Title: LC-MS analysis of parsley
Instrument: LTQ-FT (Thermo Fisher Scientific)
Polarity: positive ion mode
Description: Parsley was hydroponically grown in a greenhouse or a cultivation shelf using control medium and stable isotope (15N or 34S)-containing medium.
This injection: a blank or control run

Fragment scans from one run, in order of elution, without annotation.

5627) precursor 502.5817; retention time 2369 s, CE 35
210.223,11
215.107,19
229.144,20
345.700,14
369.684,8
370.928,11
377.400,5
388.098,7
412.180,16
413.067,21
427.088,14
438.278,17
439.452,7
440.927,13
447.965,23
456.034,28
458.324,15
467.208,8
476.905,16
483.976,93
485.291,100
486.802,7

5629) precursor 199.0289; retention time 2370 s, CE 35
67.056,5
68.899,14
71.011,4
72.047,7
79.012,9
80.951,13
82.950,25
86.020,5
93.060,14
95.064,19
95.996,3
96.937,26
100.048,6
107.017,15
110.984,17
113.994,8
121.087,13
125.109,7
128.144,10
157.941,100
163.145,5
181.226,7

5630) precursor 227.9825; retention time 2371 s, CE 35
186.872,100
210.206,3

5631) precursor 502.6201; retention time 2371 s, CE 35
187.234,24
262.278,20
295.200,20
347.328,40
367.305,14
399.210,10
409.396,12
427.835,55
435.312,51
446.396,15
457.242,29
458.815,18
461.175,59
465.340,19
472.687,8
474.191,21
478.765,100
483.810,68
485.031,68
485.663,16
490.046,23
496.429,23

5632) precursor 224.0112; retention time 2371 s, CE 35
111.038,2
151.957,10
153.065,13
165.062,4
167.037,5
182.005,6
182.901,100
196.021,10
200.793,14
205.253,6
206.199,12
207.153,26
208.034,8
209.038,2

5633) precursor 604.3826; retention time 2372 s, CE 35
207.213,49
243.096,3
263.124,52
271.221,4
405.078,4
433.048,3
474.460,10
475.074,100
490.854,5
514.598,11
529.424,9
530.741,23
531.517,6
557.987,3
559.265,3
562.972,3
568.454,14
575.909,2
583.615,8
586.213,27
587.142,11
589.687,3

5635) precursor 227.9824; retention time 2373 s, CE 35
186.964,100
210.167,4

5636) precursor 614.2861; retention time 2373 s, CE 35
177.119,25
343.977,34
358.419,30
453.968,43
463.254,92
506.682,37
510.218,27
515.662,33
531.220,21
532.398,24
547.969,21
558.047,43
568.330,100
570.050,58
577.068,86
578.211,53
586.772,33
588.040,49
589.097,45
592.394,55
595.571,51
596.325,29

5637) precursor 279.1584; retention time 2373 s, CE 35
149.079,31
167.023,13
204.903,100
238.056,7
251.018,2
261.259,10

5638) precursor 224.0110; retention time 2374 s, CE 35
76.998,2
152.070,7
153.089,16
165.076,5
168.186,2
177.030,2
178.162,10
183.001,100
195.193,3
196.100,5
200.882,7
205.180,10
206.131,12
207.126,20
208.031,4

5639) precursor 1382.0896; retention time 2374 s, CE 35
1293.947,100

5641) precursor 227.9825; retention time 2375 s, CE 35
186.978,100
200.158,2
210.108,4

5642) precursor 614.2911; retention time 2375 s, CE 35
192.054,16
221.215,12
237.906,17
265.313,21
269.274,31
279.291,24
508.159,23
517.364,12
521.570,23
540.089,35
549.578,23
568.011,70
569.714,100
571.704,14
572.837,42
578.125,25
584.630,24
587.654,33
596.241,93
597.438,31
599.844,12
606.270,58

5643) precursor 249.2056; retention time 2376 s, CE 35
101.058,4
114.975,27
116.989,12
172.966,100
174.983,10
191.230,3
193.052,5
203.082,8
206.903,2
207.992,4
221.138,4
231.148,29

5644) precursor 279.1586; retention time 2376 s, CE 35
149.001,23
166.918,10
204.937,100
237.889,7
243.190,2
261.236,11
270.015,2

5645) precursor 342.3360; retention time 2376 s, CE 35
279.128,4
296.292,4
301.013,3
307.205,2
314.379,100
324.340,87
325.300,2

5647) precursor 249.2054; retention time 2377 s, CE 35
101.014,6
115.008,31
116.975,14
144.129,2
148.978,2
158.982,4
173.066,100
175.069,9
190.962,4
193.129,6
203.071,5
205.112,2
207.876,5
220.742,5
231.095,18

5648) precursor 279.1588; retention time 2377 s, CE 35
94.968,2
148.962,26
166.994,15
204.888,100
238.090,6
251.067,4
261.175,8

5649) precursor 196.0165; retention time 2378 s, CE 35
94.946,3
110.087,4
113.127,3
123.905,3
137.966,100
139.025,17
152.051,4
154.955,79
163.207,2
165.121,3
172.904,5
177.104,7
181.136,3

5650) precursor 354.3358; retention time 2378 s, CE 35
312.724,3
326.406,100
336.274,12
337.188,3

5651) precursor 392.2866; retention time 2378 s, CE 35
149.010,100
150.067,95
166.970,33
168.048,19
216.083,6
223.918,5
229.947,10
261.145,8
278.051,8
279.009,23
279.853,41
306.291,5
346.066,7
347.027,9
349.036,5
350.943,33
356.439,5
364.148,6
369.888,8
374.166,65
374.811,26
383.468,8

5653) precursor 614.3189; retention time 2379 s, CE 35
286.864,13
345.032,10
346.805,9
358.161,7
388.023,14
428.780,29
471.230,8
525.889,9
532.452,9
556.321,11
561.883,55
568.105,65
570.064,21
578.201,27
579.385,12
583.846,27
584.468,17
587.909,12
590.373,19
596.198,100
597.296,17
606.023,9

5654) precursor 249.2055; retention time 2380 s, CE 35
100.972,10
114.868,33
116.994,18
172.905,100
175.000,14
189.073,3
193.058,7
203.161,4
205.001,3
207.944,6
221.078,5
231.095,26

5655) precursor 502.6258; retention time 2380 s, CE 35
175.992,34
196.940,24
301.050,20
371.650,11
404.202,18
418.337,23
435.661,33
442.839,13
444.690,41
452.356,23
455.903,100
458.847,11
462.008,31
463.802,12
474.388,20
477.326,11
481.908,22
484.086,98
485.082,44
485.748,80
493.376,47
494.163,48

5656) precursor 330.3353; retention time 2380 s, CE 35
102.064,6
106.108,5
288.932,10
312.330,100
313.315,3

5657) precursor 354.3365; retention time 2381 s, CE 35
101.897,7
150.109,2
195.056,3
202.010,6
253.989,5
267.153,15
282.311,3
293.062,3
298.141,3
301.243,5
310.267,8
313.044,12
313.878,3
316.991,4
318.069,16
319.039,7
327.209,7
329.966,9
336.308,100
337.373,22
338.210,5
338.927,9

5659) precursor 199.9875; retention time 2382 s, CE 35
158.862,100

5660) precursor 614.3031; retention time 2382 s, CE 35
251.003,8
252.162,9
268.830,15
314.875,8
322.355,3
371.270,12
375.070,6
386.197,3
418.056,4
454.467,3
508.056,17
548.209,5
551.618,11
554.958,9
567.805,17
569.337,3
571.562,23
578.089,18
585.668,7
594.054,8
596.276,100
597.348,16

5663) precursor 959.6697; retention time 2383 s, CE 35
885.522,13
936.130,38
942.373,100

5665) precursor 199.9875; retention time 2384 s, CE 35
158.874,100
